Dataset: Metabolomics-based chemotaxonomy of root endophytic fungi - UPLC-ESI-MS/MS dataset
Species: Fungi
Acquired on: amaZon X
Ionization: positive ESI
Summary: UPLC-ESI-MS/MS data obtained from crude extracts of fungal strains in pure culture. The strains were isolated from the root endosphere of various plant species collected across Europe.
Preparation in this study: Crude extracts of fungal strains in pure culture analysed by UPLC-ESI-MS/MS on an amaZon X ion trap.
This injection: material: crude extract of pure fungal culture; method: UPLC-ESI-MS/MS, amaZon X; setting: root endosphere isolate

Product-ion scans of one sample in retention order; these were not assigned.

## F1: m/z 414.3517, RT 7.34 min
peak_mz	Rel. Int. [%]
396.2902	100
397.2867	28
253.1441	27
271.1593	16
157.1050	8
159.0614	5
126.0881	5
398.2881	4
254.2055	4
171.0994	4

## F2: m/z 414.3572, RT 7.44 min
peak_mz	Rel. Int. [%]
396.3019	100
412.2977	96
150.1114	52
204.1516	45
397.2998	42
382.2911	36
253.1619	25
395.2454	22
271.1950	14
398.3306	12
383.2455	11
157.0800	9
151.0952	7
377.2516	5
171.1212	5
191.1601	5
175.1179	5
272.1856	5
142.1722	5
254.1547	4
143.1155	4
178.1386	4
394.3461	4
205.1916	4
185.1332	4

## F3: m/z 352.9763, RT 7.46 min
peak_mz	Rel. Int. [%]
325.0017	100
334.1376	38
333.1472	27
335.1715	14
336.1194	14
315.0734	11
293.0983	10
239.0334	8
319.1443	8
309.1315	7
195.0347	7
285.0694	6
325.8916	6
309.9932	6
212.1351	6
321.1393	5
255.0551	5
223.0869	5
336.3010	5
244.0844	5
296.9982	4
323.0919	4
209.1053	4
152.9905	4
343.1543	4
318.9108	4
272.0115	4
335.6708	4
160.0844	4
228.9593	4
177.0843	4
329.8982	4
317.1429	4
241.1522	4
196.1156	4
308.0841	4

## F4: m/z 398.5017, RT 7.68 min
peak_mz	Rel. Int. [%]
327.1832	100
159.1081	97
253.1871	93
380.1367	87
383.2149	81
227.0030	71
382.1527	64
381.0006	61
381.2357	59
213.0463	57
157.0853	56
287.0454	50
380.3524	49
150.0715	46
379.2973	45
129.0892	43
163.0418	41
396.2507	38
369.2508	37
353.0222	36
225.1191	36
131.0334	35
285.9538	34
337.0399	33
333.0777	30
271.0827	29
328.9612	28
396.8034	28
365.0755	28
235.1468	27
198.0736	27
371.0124	26
141.9580	26
378.9417	26
260.0261	24
121.0634	23

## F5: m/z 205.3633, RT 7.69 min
peak_mz	Rel. Int. [%]
149.0902	100
135.1110	55
163.1027	44
109.0980	41
121.0870	34
123.1312	21
107.1127	17
137.1266	4
150.0943	4

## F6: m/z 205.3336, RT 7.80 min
peak_mz	Rel. Int. [%]
149.1001	100
135.1174	59
121.1319	47
109.1147	39
163.0853	39
123.1221	23
107.0940	22
147.0696	5
119.1386	5
111.1052	4
150.1033	3

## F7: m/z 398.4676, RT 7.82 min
peak_mz	Rel. Int. [%]
396.2334	100
381.2786	50
327.2894	48
157.0622	47
380.2425	42
365.0307	42
253.1823	36
382.2176	36
379.0063	27
271.0704	27
368.1671	25
310.1246	24
145.0652	23
379.9705	23
379.3056	23
366.0770	22
183.0348	20
126.1017	19
171.0077	18
351.1360	18
354.9484	17
369.2827	17
382.3699	17
142.0199	16
129.0083	16
159.1038	16
338.1436	16
378.2946	15
255.0616	15
339.0996	14
252.1779	14
378.0133	14
261.8973	14
226.1114	13
147.0815	13
265.0903	12

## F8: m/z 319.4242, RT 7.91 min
peak_mz	Rel. Int. [%]
283.1634	100
301.1512	87
255.1715	41
265.1369	38
213.0827	20
227.1134	19
209.0761	16
157.0512	16
175.1505	16
199.1326	15
241.1301	15
284.1593	15
271.1308	15
253.1203	13
273.1984	13
147.1582	12
159.1000	12
243.1456	12
171.0697	11
302.1559	10
195.0591	10
173.1409	10
197.0615	10
183.0620	10
185.0691	10
223.1485	7
225.0226	7
189.1300	7
143.0952	6
187.1836	6
161.0558	6
145.0487	6
169.1205	6
121.0919	6
201.0981	6
231.1011	6

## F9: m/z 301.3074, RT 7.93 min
peak_mz	Rel. Int. [%]
283.1588	100
255.1482	55
241.0394	18
227.1141	17
265.1111	16
213.0922	15
185.0968	14
201.1077	13
245.0460	13
284.1820	11
175.1356	11
199.1266	10
135.1196	10
157.0945	9
271.2158	8
145.0190	8
281.0221	8
281.9773	8
147.0619	8
209.0731	8
281.2415	8
243.1612	7
172.9372	7
171.1001	6
181.0154	6
119.0807	6
187.1206	6
159.0926	6
252.0534	5
238.2505	5
257.2585	5
225.2373	5
177.1324	5
257.0353	5
203.0485	5
197.1072	5

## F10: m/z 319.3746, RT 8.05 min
peak_mz	Rel. Int. [%]
301.0996	100
283.1326	59
300.1172	56
274.1446	19
284.1737	18
265.1857	16
245.0616	15
241.1848	15
137.0199	13
244.0897	13
273.0958	12
259.1828	11
282.3043	11
302.0681	11
197.0598	11
275.1149	11
307.7103	10
271.3274	10
255.1194	10
299.1380	10
223.1053	10
185.0880	9
256.0533	9
261.1021	9
199.2427	8
125.0164	8
163.0384	8
234.1208	8
309.2500	8
201.0689	7
236.1535	7
189.1096	7
147.1528	7
239.0251	7
243.0552	7
264.0431	7

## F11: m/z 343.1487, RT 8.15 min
peak_mz	Rel. Int. [%]
240.2107	100
323.1677	76
324.2083	45
324.9750	32
241.2274	18
326.0851	15
280.1249	13
302.2719	13
281.0843	13
316.1190	10
271.0392	9
285.0683	9
305.1800	9
325.2042	8
307.1160	8
139.1712	8
297.1981	7
253.2262	7
313.1052	7
132.0460	7
297.0226	6
310.9741	6
214.9666	6
278.0148	5
192.0938	4
284.2062	4
233.0273	4
175.0650	4
162.0788	4
279.1647	4
283.1081	4
341.0972	4
105.0842	4
264.1158	4
165.1671	4
314.0554	4

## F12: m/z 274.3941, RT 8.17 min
peak_mz	Rel. Int. [%]
256.2254	100
255.1566	17
257.1560	15
106.0539	10
212.1829	10
102.0414	9
227.0741	7
159.1425	6
121.1106	5
245.1066	5
161.1867	5
230.8373	5
213.1564	4

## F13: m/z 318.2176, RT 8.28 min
peak_mz	Rel. Int. [%]
256.2526	100
299.1718	23
298.1443	18
300.1776	13
257.2678	11
301.2120	9
261.0383	7
271.1106	6
219.0783	5
300.3669	4
254.9460	4
273.1193	4
102.1425	4
259.0746	3

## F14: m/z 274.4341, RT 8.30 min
peak_mz	Rel. Int. [%]
254.2128	100
255.1452	40
256.1914	19
212.1973	11
245.1008	6
106.1320	4
149.0886	4
230.1511	4
213.1430	3

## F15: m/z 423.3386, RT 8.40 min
peak_mz	Rel. Int. [%]
295.0482	100
222.9989	78
393.9651	73
369.1781	59
320.0842	56
351.0171	56
352.2041	56
387.1266	54
405.1928	54
404.2480	40
277.0924	40
389.2678	39
337.2033	37
353.0049	37
183.1468	34
403.2408	32
378.2117	30
157.1156	26
335.1470	26
195.0391	26
315.2247	25
313.1157	25
336.0530	25
311.1470	22
368.9046	21
362.1779	21
252.0847	20
251.0241	20
235.0219	19
407.4001	19
407.2181	18
396.0535	17
317.1778	17
121.1154	17
165.0529	16
213.1026	16

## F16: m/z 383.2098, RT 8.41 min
peak_mz	Rel. Int. [%]
355.0153	100
337.0067	33
356.0234	26
151.0167	12
340.0236	12
354.0267	9
338.0076	8
365.0187	8
322.9918	5
352.9652	4

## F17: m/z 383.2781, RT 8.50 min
peak_mz	Rel. Int. [%]
355.0441	100
337.0206	33
356.0611	29
151.0386	14
354.0417	12
364.9655	12
340.0107	12
337.9893	9
356.9266	7
341.0154	7
322.9329	6
233.9907	4

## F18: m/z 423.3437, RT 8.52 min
peak_mz	Rel. Int. [%]
405.1705	100
404.2068	30
387.2010	21
351.0670	18
403.1933	15
406.1600	14
295.1451	14
378.3198	12
279.0907	12
406.9796	11
390.9236	10
380.0952	10
267.1524	10
385.1157	10
325.1338	9
245.0826	9
386.3529	9
377.2059	9
259.1022	8
281.2038	8
388.1599	8
277.1040	8
405.8410	7
397.1144	7
393.9645	7
299.1617	7
396.2025	7
369.0518	7
225.1108	7
379.3546	7
308.1198	6
250.9851	6
195.0024	6
213.0526	6
340.1438	6
389.0557	6

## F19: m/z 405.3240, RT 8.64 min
peak_mz	Rel. Int. [%]
387.0863	100
386.2237	84
347.2126	65
388.2507	45
263.0820	42
385.0546	40
369.2152	35
389.1292	34
345.1418	33
359.1302	32
361.2676	28
287.1565	27
360.0982	25
351.0836	22
367.1714	22
269.0853	21
396.3469	20
398.3351	20
279.1656	19
335.2200	18
371.1506	18
378.0236	18
291.2411	18
181.0836	17
230.9785	17
346.1724	17
130.0218	17
303.2433	16
380.9292	15
373.0972	15
387.9717	14
398.8225	14
368.2186	14
362.0739	14
360.8657	13
384.1758	13

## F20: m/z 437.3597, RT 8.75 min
peak_mz	Rel. Int. [%]
303.0505	100
417.2397	11
304.0394	10
419.1408	7
418.2457	5
379.2867	4
259.0146	4
399.2494	4
378.1785	3
420.1825	3
407.0291	3

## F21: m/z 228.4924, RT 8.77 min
peak_mz	Rel. Int. [%]
211.1482	100
209.0543	99
182.0520	59
185.0652	53
226.8361	52
172.8654	43
155.0219	43
177.9116	36

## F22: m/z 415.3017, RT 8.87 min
peak_mz	Rel. Int. [%]
119.0752	100
295.0481	33
397.1560	27
133.0569	17
277.0763	9
120.0829	8
279.0701	8
127.0179	6
247.0217	6
395.1647	6
165.0146	5
259.0151	4
260.0009	4
315.1125	3
272.1206	3

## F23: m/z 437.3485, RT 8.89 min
peak_mz	Rel. Int. [%]
303.0779	100
161.0356	52
304.0881	21
419.1774	16
418.2215	11
417.2636	10
162.0838	9
243.0549	8
407.1741	8
420.2766	7
187.0289	7
293.1935	6
399.3472	6
277.2062	6
272.9769	5
285.0664	5
300.9927	5
408.2594	4
416.3275	4
390.1931	4
241.1705	4
421.0869	3
305.0840	3
414.9909	3
392.1772	3
127.1100	3
377.1284	3
409.1625	3

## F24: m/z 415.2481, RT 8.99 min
peak_mz	Rel. Int. [%]
119.0717	100
397.0475	93
395.1821	72
271.1772	49
396.2218	36
165.0506	32
295.0739	27
397.2287	19
231.1888	19
133.0424	16
277.0771	16
253.1238	13
315.1206	12
213.1278	12
269.1881	12
396.3942	10
272.1841	10
379.3092	9
369.1743	9
150.9962	9
246.9122	9
377.2018	9
378.3477	8
279.1296	8
318.8054	8
127.0242	8
368.0827	8
386.1900	8
356.1474	7
398.2248	7
251.1621	7
297.2291	7
395.3467	7
145.0450	7
339.3583	7
392.1606	6

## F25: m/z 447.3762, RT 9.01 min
peak_mz	Rel. Int. [%]
429.2983	100
430.2797	32
247.1429	29
431.0121	10
248.1405	7
411.2194	5
350.9985	4
428.3108	3

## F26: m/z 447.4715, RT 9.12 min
peak_mz	Rel. Int. [%]
429.2766	100
247.0905	32
415.1687	26
431.0969	23
430.2813	23
428.2972	22
405.1162	7
416.2549	6
418.2396	5
351.0149	5
248.1504	5
411.3335	5
412.2429	3

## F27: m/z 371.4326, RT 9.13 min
peak_mz	Rel. Int. [%]
268.2317	100
338.2551	15
269.2980	11
353.1823	8
352.0797	5
271.0300	4
352.2971	3
197.1746	3

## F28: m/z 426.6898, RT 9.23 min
peak_mz	Rel. Int. [%]
173.0666	100
245.1534	18
174.0712	17
297.2047	15
243.1370	14
244.1499	10
298.1903	4

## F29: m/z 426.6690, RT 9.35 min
peak_mz	Rel. Int. [%]
173.0780	100
407.2011	48
389.2378	32
409.2313	29
243.1962	21
174.1317	20
297.2378	17
245.1306	13
410.2267	13
231.1683	12
280.0598	11
244.1246	11
408.2122	11
159.1065	10
390.3140	8
355.2067	8
161.0821	8
407.3313	7
281.0497	6
283.1307	6
366.0715	6
279.1855	6
391.2325	5
291.1580	5
217.1504	5
337.1285	5
328.2573	5
147.1026	5
319.1820	4
381.1742	4
189.0299	4
346.0114	4
261.1393	4
160.0712	4
363.2392	4
365.0673	4

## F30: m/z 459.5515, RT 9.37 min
peak_mz	Rel. Int. [%]
426.2573	100
440.2166	39
427.2776	38
441.2358	36
443.2894	10
442.3033	10
423.2099	8
422.2265	8
415.2000	5
424.3224	5
425.2313	3

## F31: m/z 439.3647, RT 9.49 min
peak_mz	Rel. Int. [%]
161.0673	100
162.0570	15
279.1616	10
423.1756	6
421.1735	6
422.1909	5
288.1318	3
249.1861	3
145.1449	3

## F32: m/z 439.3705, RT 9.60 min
peak_mz	Rel. Int. [%]
161.0770	100
421.2345	26
422.2640	21
279.1671	20
379.1854	15
420.2578	13
423.3207	13
381.0679	11
162.0978	9
258.9924	5
408.2678	5
414.9086	5
309.1096	4
261.1224	4
393.2017	4
404.1935	4
419.2561	4
375.1705	4
392.9907	4
389.1068	4
149.0518	4
269.1388	4
277.1075	4
346.0230	4
380.0243	4
355.6797	3
327.0891	3
369.2140	3
359.2161	3

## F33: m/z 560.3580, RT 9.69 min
peak_mz	Rel. Int. [%]
395.0208	100
427.2228	90
542.2267	49
399.2556	46
409.2285	44
541.1868	40
543.1584	35
391.2692	28
525.3381	27
428.2626	22
381.1372	21
498.2946	19
501.1924	18
500.2384	18
408.3483	18
427.3997	17
407.2657	16
410.1761	15
396.0011	15
488.3295	14
471.0419	12
400.2109	12
367.3260	11
398.3081	11
267.0859	10
434.8670	9
516.1026	9
283.0697	9
523.2826	9
392.2583	9
540.3719	9
199.2009	9
432.1735	9
517.0479	9
541.4025	9
524.1248	8

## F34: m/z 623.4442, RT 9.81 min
peak_mz	Rel. Int. [%]
423.1704	100
551.1344	97
569.1525	94
477.1990	58
369.1207	40
495.2228	36
424.2124	17
552.1432	17
478.2285	16
570.1174	12
441.1789	10
507.1714	10
295.1157	10
496.2688	8
351.0170	8
570.3213	7
425.2383	7
419.2093	6
553.1228	6
370.0350	5
351.1744	5
241.1111	4
605.2766	3
223.0895	3
587.3989	3

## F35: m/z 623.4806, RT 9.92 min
peak_mz	Rel. Int. [%]
423.1516	100
551.1962	93
369.1370	61
477.2174	54
495.2159	41
605.2551	38
604.2354	34
569.2635	28
424.2205	24
606.3102	16
570.3289	16
587.1035	16
451.1383	15
478.3376	15
489.2911	15
585.0835	15
545.2635	14
294.1307	14
612.5257	13
605.4656	13
496.2345	13
607.1410	12
441.2247	12
553.0917	12
558.8929	11
455.2482	11
479.1431	11
606.9268	10
552.1337	10
576.9645	10
442.2968	10
419.1221	10
578.2336	10
364.8658	9
589.0164	9
393.3187	9

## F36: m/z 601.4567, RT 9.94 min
peak_mz	Rel. Int. [%]
584.3193	100
401.1425	76
583.2911	65
582.3192	59
201.0759	41
329.0620	35
541.1754	27
585.2452	25
529.2256	24
583.9609	21
383.1136	20
563.9185	20
537.0976	17
583.5867	16
460.2068	15
568.9993	15
565.2428	14
429.1885	14
540.4273	14
582.5532	14
543.1955	13
421.2010	12
431.1675	12
519.0875	12
459.1583	11
395.2817	11
527.4286	11
564.2103	11
557.0342	11
419.1018	11
566.2812	11
384.0858	10
402.1086	10
539.7148	10
413.3271	10
458.2493	10

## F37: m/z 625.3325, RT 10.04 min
peak_mz	Rel. Int. [%]
349.1210	100
469.1730	65
419.2079	47
350.0843	18
299.1506	12
470.1020	12
351.0880	10
262.9814	10
468.1313	8
323.1419	8
325.1306	7
471.1865	7
420.1422	7
608.2739	6
421.1706	6
192.9152	5
589.1313	4
553.2283	4
300.0696	4
325.3843	4
606.3428	4
604.3723	3
212.9963	3
607.3574	3

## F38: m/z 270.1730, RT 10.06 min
peak_mz	Rel. Int. [%]
212.1154	100
226.0888	92
251.1288	51
198.2006	42
191.0536	35
213.0576	34
170.0845	33
223.1703	32
227.0692	30
119.0226	30
183.1457	27
157.0673	27
241.2323	25
159.1776	25
253.1079	24
197.0218	24
193.0635	24
225.1836	23
195.1495	20
168.9832	20
258.0810	20
213.2374	19
155.0190	17
141.1746	16
169.1384	16
159.9630	16
185.0214	16
143.1750	15
187.0636	14
185.9967	14
234.9906	13
184.0218	12

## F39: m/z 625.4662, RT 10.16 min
peak_mz	Rel. Int. [%]
349.0860	100
419.1844	88
606.2990	82
469.1406	55
393.1111	36
608.2756	36
607.2820	33
607.0215	23
590.2558	22
470.2146	21
564.1913	21
420.2316	21
581.3136	20
421.1478	19
498.2632	19
589.0811	18
365.0826	18
605.9633	18
499.2607	15
610.2379	14
525.1593	14
362.1126	13
609.2649	13
482.2976	13
445.1235	12
424.2277	12
607.6801	11
400.1577	11
587.9859	11
591.1008	11
597.3066	10
317.0267	10
464.3613	10
616.0239	10
580.1691	10
599.3849	10

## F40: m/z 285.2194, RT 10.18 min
peak_mz	Rel. Int. [%]
267.1901	100
215.0938	64
229.1455	49
201.0718	36
265.1104	35
268.0620	30
257.1332	27
243.2077	26
225.0969	23
241.0414	23
161.1415	22
135.0331	21
213.0904	18
197.0728	18
187.0644	18
121.0127	16
175.1110	15
248.2686	15
211.0747	13
226.1496	12
227.1307	12
147.0760	11
132.9941	11
196.2405	11
239.1318	10
199.1059	10
258.1610	10
150.1967	9
185.1111	9
172.1459	9
170.9663	9
189.0018	8
154.9968	8
185.8069	8
255.0916	7
265.9756	7
